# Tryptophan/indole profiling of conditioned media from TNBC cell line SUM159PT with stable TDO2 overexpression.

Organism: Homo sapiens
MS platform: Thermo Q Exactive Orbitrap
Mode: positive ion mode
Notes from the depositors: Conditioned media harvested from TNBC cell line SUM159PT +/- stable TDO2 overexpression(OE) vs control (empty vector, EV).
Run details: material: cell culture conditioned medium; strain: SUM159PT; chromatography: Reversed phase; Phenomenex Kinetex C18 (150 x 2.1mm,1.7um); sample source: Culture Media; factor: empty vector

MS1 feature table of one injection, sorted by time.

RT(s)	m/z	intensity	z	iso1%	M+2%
230	303.883	1.4e5	-	-	-
230	193.999	1.3e5	-	-	-
230	179.990	1.1e5	-	-	-
230	179.506	9.8e4	-	-	-
230	137.037	4.1e5	-	-	-
230	94.545	3.8e5	-	-	-
230	111.024	2.3e5	-	-	-
230	169.002	1.7e5	-	-	-
230	127.972	1.1e5	-	-	-
230	295.941	1.1e5	-	-	-
230	166.983	1.0e5	-	-	-
230	285.399	9.1e4	-	-	-
230	145.954	6.9e4	-	-	-
231	73.532	3.2e5	-	-	-
231	112.023	1.9e5	-	-	-
231	132.003	1.4e5	-	-	-
231	138.495	1.2e5	-	-	-
231	141.951	1.2e5	-	-	-
231	158.993	1.1e5	-	-	-
231	207.501	8.9e4	-	-	-
231	239.888	8.1e4	-	-	-
231	286.905	2.0e5	-	-	-
231	110.036	8.5e4	-	-	-
231	155.974	6.7e4	-	-	-
231	241.883	5.7e5	-	-	-
231	254.915	2.6e5	-	-	-
231	325.937	2.4e5	-	-	-
231	115.522	1.7e5	-	-	-
231	113.518	1.6e5	-	-	-
231	354.840	1.4e5	-	-	-
231	89.011	1.3e5	-	-	-
231	315.883	1.1e5	-	-	-
231	202.010	9.7e4	-	-	-
231	184.485	8.1e4	-	-	-
231	256.915	7.6e4	-	-	-
231	107.025	7.5e4	-	-	-
231	238.462	7.2e4	-	-	-
231	171.005	7.1e4	-	-	-
231	229.011	5.8e4	-	-	-
232	348.070	1.3e5	-	-	-
232	188.511	1.2e5	-	-	-
232	81.045	2.3e5	-	-	-
232	111.016	2.2e5	-	-	-
232	132.102	1.5e5	-	-	-
232	165.994	1.6e5	-	-	-
232	281.913	1.1e5	-	-	-
232	235.972	9.1e4	-	-	-
232	242.883	6.9e4	-	-	-
232	223.014	6.3e4	-	-	-
232	121.958	4.5e4	-	-	-
233	249.913	1.1e5	-	-	-
233	221.976	6.6e4	-	-	-
233	313.907	6.4e4	-	-	-
233	272.881	5.7e4	-	-	-
233	133.033	2.5e5	-	-	-
233	111.026	6.1e4	-	-	-
233	169.088	5.7e4	-	-	-
233	307.964	5.0e4	-	-	-
233	84.057	5.2e5	-	-	-
233	83.057	4.8e5	-	-	-
233	123.048	3.0e5	-	-	-
233	89.504	2.2e5	-	-	-
233	193.989	2.1e5	-	-	-
233	101.509	6.4e4	-	-	-
233	191.978	6.1e4	-	-	-
233	100.112	6.0e4	-	-	-
233	132.536	6.0e4	-	-	-
233	184.017	4.8e4	-	-	-
233	148.060	4.1e4	-	-	-
233	200.017	3.6e4	-	-	-
234	266.937	2.1e5	-	-	-
234	69.994	1.2e5	-	-	-
234	189.979	1.1e5	-	-	-
234	173.956	9.5e4	-	-	-
234	270.886	8.7e4	-	-	-
234	165.067	5.7e4	-	-	-
234	116.962	5.2e4	-	-	-
234	142.967	4.5e4	-	-	-
234	151.949	5.6e4	-	-	-
234	98.961	2.1e5	-	-	-
234	257.927	7.2e4	-	-	-
234	229.933	5.4e4	-	-	-
234	124.043	5.2e4	-	-	-
234	195.024	3.9e4	-	-	-
235	109.516	4.6e4	-	-	-
235	190.967	3.9e4	-	-	-
235	194.096	2.2e5	-	-	-
235	123.049	2.1e5	-	-	-
235	247.467	3.6e4	-	-	-
235	91.504	4.9e5	-	-	-
235	113.518	9.5e4	-	-	-
235	119.957	4.8e4	-	-	-
235	114.961	4.5e4	-	-	-
236	113.518	9.8e4	-	-	-
236	252.459	3.9e4	-	-	-
236	84.066	7.5e4	-	-	-
236	138.990	6.0e4	-	-	-
236	110.033	8.8e4	-	-	-
236	307.510	7.0e4	-	-	-
236	308.857	6.8e4	-	-	-
237	111.024	1.1e5	-	-	-
237	110.052	4.1e4	-	-	-
237	109.987	3.7e4	-	-	-
237	183.981	5.0e4	-	-	-
237	108.015	4.5e4	-	-	-
237	140.011	1.2e5	-	-	-
237	70.991	6.2e4	-	-	-
237	95.545	5.5e4	-	-	-
237	175.957	4.2e4	-	-	-
238	154.983	3.5e5	-	-	-
238	94.545	2.7e5	-	-	-
238	96.961	1.4e5	-	-	-
238	113.959	9.8e4	-	-	-
238	90.008	5.6e5	-	-	-
238	138.480	1.2e5	-	-	-
238	182.993	1.2e5	-	-	-
238	133.033	1.1e5	-	-	-
238	139.050	1.0e5	-	-	-
238	182.993	1.0e5	-	-	-
238	136.022	8.3e4	-	-	-
238	211.135	5.2e4	-	-	-
238	156.984	4.3e4	-	-	-
238	174.034	4.2e4	-	-	-
238	159.983	3.3e4	-	-	-
238	202.016	3.3e4	-	-	-
238	158.993	7.9e4	-	-	-
238	166.064	6.6e4	-	-	-
238	144.065	4.7e4	-	-	-
238	77.001	4.3e4	-	-	-
239	102.037	6.3e4	-	-	-
239	193.930	2.5e4	-	-	-
240	68.993	5.9e5	-	-	-
240	117.028	2.6e5	-	-	-
240	72.937	1.7e5	-	-	-
240	103.955	6.2e4	-	-	-
240	275.938	2.8e4	-	-	-
240	120.025	8.4e4	-	-	-
240	109.988	4.2e4	-	-	-
240	99.044	2.8e4	-	-	-
240	261.465	2.4e4	-	-	-
241	190.967	5.3e4	-	-	-
241	72.081	3.7e4	-	-	-
241	100.050	3.0e4	-	-	-
241	98.060	4.5e4	-	-	-
241	152.036	4.0e4	-	-	-
242	182.993	5.9e4	-	-	-
242	112.021	5.8e4	-	-	-
242	183.981	3.1e4	-	-	-
242	94.546	2.5e5	-	-	-
242	94.547	1.7e5	-	-	-
242	92.503	4.4e4	-	-	-
242	69.495	3.8e4	-	-	-
242	185.023	3.7e4	-	-	-
242	156.984	3.2e4	-	-	-
242	126.536	3.1e4	-	-	-
243	90.008	5.7e5	-	-	-
243	98.509	1.2e5	-	-	-
243	127.023	4.7e4	-	-	-
243	113.517	4.1e4	-	-	-
243	110.053	3.4e4	-	-	-
243	172.037	4.0e4	-	-	-
243	78.999	3.2e4	-	-	-
243	98.508	1.1e5	-	-	-
244	123.049	1.9e5	-	-	-
244	111.016	8.4e4	-	-	-
244	95.047	4.2e4	-	-	-
244	116.107	4.2e4	-	-	-
244	125.071	2.9e4	-	-	-
244	138.990	1.3e5	-	-	-
244	294.862	6.1e4	-	-	-
244	110.031	6.0e4	-	-	-
244	171.005	5.3e4	-	-	-
244	155.002	4.9e4	-	-	-
245	154.984	2.6e5	-	-	-
245	96.961	2.6e5	-	-	-
245	72.937	1.8e5	-	-	-
245	155.001	7.6e4	-	-	-
245	113.960	7.6e4	-	-	-
245	109.989	7.0e4	-	-	-
245	197.001	4.9e4	-	-	-
245	129.959	3.4e4	-	-	-
245	151.996	3.1e4	-	-	-
245	371.445	6.1e4	-	-	-
245	112.987	4.4e4	-	-	-
245	369.460	7.8e4	-	-	-
245	113.968	5.7e4	-	-	-
245	113.518	5.0e4	-	-	-
245	89.002	4.9e4	-	-	-
245	104.507	3.0e4	-	-	-
246	68.993	5.6e5	-	-	-
246	98.514	2.1e5	-	-	-
246	117.028	1.8e5	-	-	-
246	134.045	3.2e4	-	-	-
246	350.932	6.5e4	-	-	-
246	103.507	4.6e4	-	-	-
246	172.992	2.7e4	-	-	-
246	111.023	1.6e5	-	-	-
246	201.008	9.4e4	-	-	-
246	120.025	7.2e4	-	-	-
246	94.065	3.7e4	-	-	-
